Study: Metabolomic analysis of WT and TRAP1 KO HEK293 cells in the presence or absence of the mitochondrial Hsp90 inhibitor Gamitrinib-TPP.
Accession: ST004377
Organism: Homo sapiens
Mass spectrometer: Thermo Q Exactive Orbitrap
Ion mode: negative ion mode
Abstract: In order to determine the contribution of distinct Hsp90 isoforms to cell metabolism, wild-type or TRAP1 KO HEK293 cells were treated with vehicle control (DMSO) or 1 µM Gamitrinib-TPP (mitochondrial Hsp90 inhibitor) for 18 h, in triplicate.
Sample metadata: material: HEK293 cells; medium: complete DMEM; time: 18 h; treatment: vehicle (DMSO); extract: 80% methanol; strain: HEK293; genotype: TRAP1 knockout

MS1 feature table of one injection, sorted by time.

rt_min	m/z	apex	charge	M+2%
10.70	384.972	3.1e5	-	-
10.70	145.048	3.0e5	-	-
10.70	218.941	2.7e5	-	-
10.70	145.043	2.7e5	-	-
10.70	380.906	2.2e5	-	-
10.70	145.077	2.0e5	-	-
10.70	396.064	1.7e5	-	-
10.70	145.040	1.4e5	-	-
10.70	565.000	1.4e5	-	-
10.70	123.971	1.4e5	-	-
10.70	124.016	8.2e4	-	-
10.70	204.967	5.0e4	-	-
10.70	91.967	3.8e4	-	-
10.72	253.942	3.1e5	-	-
10.72	161.065	2.8e5	-	-
10.72	80.975	2.7e5	-	-
10.72	326.065	2.2e5	-	-
10.72	543.016	2.1e5	-	-
10.72	123.949	1.5e5	-	-
10.72	275.935	1.4e5	-	-
10.72	436.890	1.3e5	-	-
10.72	82.972	1.3e5	-	-
10.72	433.896	1.1e5	-	-
10.72	255.938	9.5e4	-	-
10.72	328.062	8.1e4	-	-
10.74	184.039	3.2e5	-	-
10.74	434.893	2.2e5	-	-
10.74	199.954	1.7e5	-	-
10.74	355.919	1.5e5	-	-
10.74	74.940	1.3e5	-	-
10.74	277.051	1.3e5	-	-
10.74	128.049	1.0e5	-	-
10.74	357.915	9.1e4	-	-
10.74	398.060	8.8e4	-	-
10.74	223.039	8.2e4	-	-
10.74	396.019	4.2e4	-	-
10.74	288.120	4.2e4	-	-
10.76	439.055	2.1e5	-	-
10.76	246.057	1.8e5	-	-
10.76	344.075	1.5e5	-	-
10.76	386.921	1.5e5	-	-
10.76	360.087	1.3e5	-	-
10.76	316.902	1.2e5	-	-
10.76	105.019	1.2e5	-	-
10.76	142.038	1.0e5	-	-
10.76	388.918	9.9e4	-	-
10.76	137.941	7.5e4	-	-
10.76	278.938	6.8e4	-	-
10.76	240.982	5.0e4	-	-
10.76	325.184	3.6e4	-	-
10.78	144.030	3.3e5	-	-
10.78	110.899	3.1e5	-	-
10.78	275.054	3.1e5	-	-
10.78	126.031	3.1e5	-	-
10.78	187.098	3.0e5	-	-
10.78	72.993	3.0e5	-	-
10.78	190.072	2.9e5	-	-
10.78	153.031	2.4e5	-	-
10.78	115.004	2.2e5	-	-
10.78	136.892	2.1e5	-	-
10.78	290.088	2.1e5	-	-
10.78	169.834	2.0e5	-	-
10.78	137.036	1.8e5	-	-
10.78	202.971	1.8e5	-	-
10.78	167.837	1.7e5	-	-
10.78	158.046	1.5e5	-	-
10.78	299.880	1.4e5	-	-
10.78	289.908	1.4e5	-	-
10.78	192.958	1.1e5	-	-
10.78	71.013	1.1e5	-	-
10.78	188.068	1.1e5	-	-
10.78	100.041	9.7e4	-	-
10.78	306.100	4.6e4	-	-
10.80	259.016	3.0e5	-	-
10.80	173.968	1.9e5	-	-
10.80	147.062	1.7e5	-	-
10.80	235.931	1.4e5	-	-
10.80	122.025	1.3e5	-	-
10.80	409.973	1.2e5	-	-
10.80	352.014	1.2e5	-	-
10.80	182.035	1.1e5	-	-
10.80	200.951	9.9e4	-	-
10.80	358.912	9.8e4	-	-
10.82	333.916	2.6e5	-	-
10.82	236.928	2.3e5	-	-
10.82	334.912	2.1e5	-	-
10.82	241.005	2.1e5	-	-
10.82	313.113	1.9e5	-	-
10.82	233.935	1.8e5	-	-
10.82	257.925	1.7e5	-	-
10.82	127.047	1.5e5	-	-
10.82	199.001	1.5e5	-	-
10.82	407.975	1.3e5	-	-
10.82	261.013	1.1e5	-	-
10.82	381.905	1.1e5	-	-
10.82	381.000	8.9e4	-	-
10.82	395.145	7.9e4	-	-
10.82	389.889	7.2e4	-	-
10.84	328.081	3.3e5	-	-
10.84	390.886	2.4e5	-	-
